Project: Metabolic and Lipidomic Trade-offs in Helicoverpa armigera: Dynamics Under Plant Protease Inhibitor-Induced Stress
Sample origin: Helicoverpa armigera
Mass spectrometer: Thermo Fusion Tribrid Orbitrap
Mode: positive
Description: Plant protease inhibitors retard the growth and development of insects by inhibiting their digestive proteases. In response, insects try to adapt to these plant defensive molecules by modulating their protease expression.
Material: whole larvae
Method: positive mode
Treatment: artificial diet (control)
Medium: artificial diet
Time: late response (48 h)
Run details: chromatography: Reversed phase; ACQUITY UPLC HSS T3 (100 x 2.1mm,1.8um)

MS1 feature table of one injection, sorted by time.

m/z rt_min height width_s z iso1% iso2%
958.8090 13.42 8.3e4 42 - - -
728.6560 13.45 7.4e5 9 1 49 -
802.6705 13.45 5.7e5 9 - - -
894.7765 13.45 3.4e5 15 1 55 -
839.6748 13.45 3.3e5 19 1 52 -
899.7317 13.45 2.3e5 15 - - -
703.6437 13.45 1.6e5 10 - - -
773.5061 13.45 1.1e5 7 - - -
907.7031 13.45 9.6e4 17 1 75 -
316.2120 13.45 5.0e4 21 - - -
775.6702 13.48 9.4e5 17 1 51 12
920.7918 13.48 4.6e5 13 1 58 -
925.7475 13.48 2.9e5 13 - - -
884.7854 13.48 2.4e5 12 1 26 -
944.7020 13.48 2.4e5 10 1 58 -
723.6341 13.48 1.9e5 13 - - -
883.7239 13.48 1.4e5 8 - - -
876.7301 13.48 1.2e5 13 - - -
881.6656 13.48 1.0e5 13 - - -
724.6613 13.48 9.7e4 14 - - -
944.7901 13.48 9.1e4 10 - - -
467.8032 13.48 8.2e4 30 - - -
818.6851 13.48 7.6e4 17 - - -
946.8077 13.48 6.9e4 9 - - -
748.6451 13.48 6.3e4 10 - - -
764.6562 13.52 9.8e5 10 1 54 13
694.6354 13.52 8.8e5 12 1 45 -
689.5701 13.52 3.6e5 12 1 43 -
933.6952 13.52 3.1e5 12 1 78 -
727.6248 13.52 2.9e5 10 1 48 -
829.6799 13.52 2.3e5 17 - - -
853.6908 13.52 2.3e5 21 1 56 -
772.6825 13.52 1.9e5 8 - - -
907.6810 13.52 1.3e5 15 1 76 -
638.6457 13.52 1.2e5 13 - - -
712.6827 13.52 9.9e4 12 - - -
533.8430 13.52 7.1e4 15 - - -
584.4739 13.52 6.8e4 23 - - -
1187.7518 13.52 6.3e4 30 - - -
702.8646 13.52 6.2e4 19 - - -
832.7402 13.52 6.2e4 21 - - -
352.8977 13.52 5.9e4 13 - - -
822.7195 13.55 2.8e5 19 1 56 -
858.7560 13.55 1.1e5 25 1 49 -
769.6115 13.55 1.1e5 10 - - -
488.8729 13.55 6.6e4 17 - - -
911.8118 13.58 5.4e5 21 - - -
710.6311 13.58 4.3e5 15 1 66 -
810.7195 13.58 3.2e5 15 1 50 -
721.5788 13.58 3.0e5 10 1 43 -
905.7230 13.58 1.9e5 15 - - -
967.7943 13.58 1.5e5 15 - - -
685.4369 13.58 8.2e4 12 - - -
767.6175 13.58 7.8e4 10 - - -
741.6022 13.58 7.4e4 13 - - -
445.3681 13.58 6.7e4 15 - - -
743.6349 13.58 6.6e4 12 - - -
634.8771 13.58 6.2e4 21 - - -
715.5856 13.58 6.1e4 8 - - -
879.7067 13.62 7.0e5 19 1 63 -
942.7803 13.62 2.1e5 13 - - -
652.6249 13.62 1.4e5 12 - - -
872.7710 13.62 1.1e5 21 - - -
362.9266 13.62 1.1e5 56 - - -
797.6520 13.62 5.6e4 12 - - -
848.7353 13.65 7.8e5 23 1 54 -
900.7664 13.65 7.0e5 15 1 53 -
855.7447 13.65 3.3e5 15 1 48 -
736.6463 13.65 2.8e5 13 1 56 -
804.6882 13.65 1.2e5 11 - - -
682.6356 13.65 9.9e4 13 - - -
599.3809 13.65 8.9e4 32 - - -
748.6226 13.65 7.8e4 9 - - -
966.7856 13.65 7.7e4 19 - - -
311.2217 13.65 4.4e4 17 - - -
961.8214 13.68 2.4e5 34 - - -
960.8253 13.68 2.2e5 15 - - -
700.6250 13.68 2.0e5 11 - - -
430.9141 13.68 1.7e5 53 - - -
848.2918 13.68 9.9e4 7 - - -
420.8852 13.68 9.6e4 43 - - -
281.2476 13.68 6.2e4 19 - - -
841.6911 13.71 1.0e6 17 1 52 -
652.6611 13.71 6.5e5 11 1 40 -
906.2607 13.71 3.4e5 11 1 80 55
845.7251 13.71 3.3e5 11 - - -
883.6811 13.71 2.6e5 19 1 58 -
726.6406 13.71 2.3e5 19 1 48 -
832.7037 13.71 1.9e5 21 - - -
846.2941 13.71 1.4e5 9 - - -
708.6510 13.71 1.2e5 13 - - -
555.8563 13.71 7.0e4 11 - - -
624.8480 13.71 5.7e4 19 - - -
884.7360 13.74 1.0e6 13 1 56 -
909.6960 13.74 9.4e5 11 1 50 -
791.6371 13.74 8.3e5 18 1 33 9
838.6309 13.74 5.0e5 19 1 39 -
888.8169 13.74 2.9e5 7 - - -
928.7975 13.74 2.5e5 28 - - -
929.7968 13.74 2.4e5 24 - - -
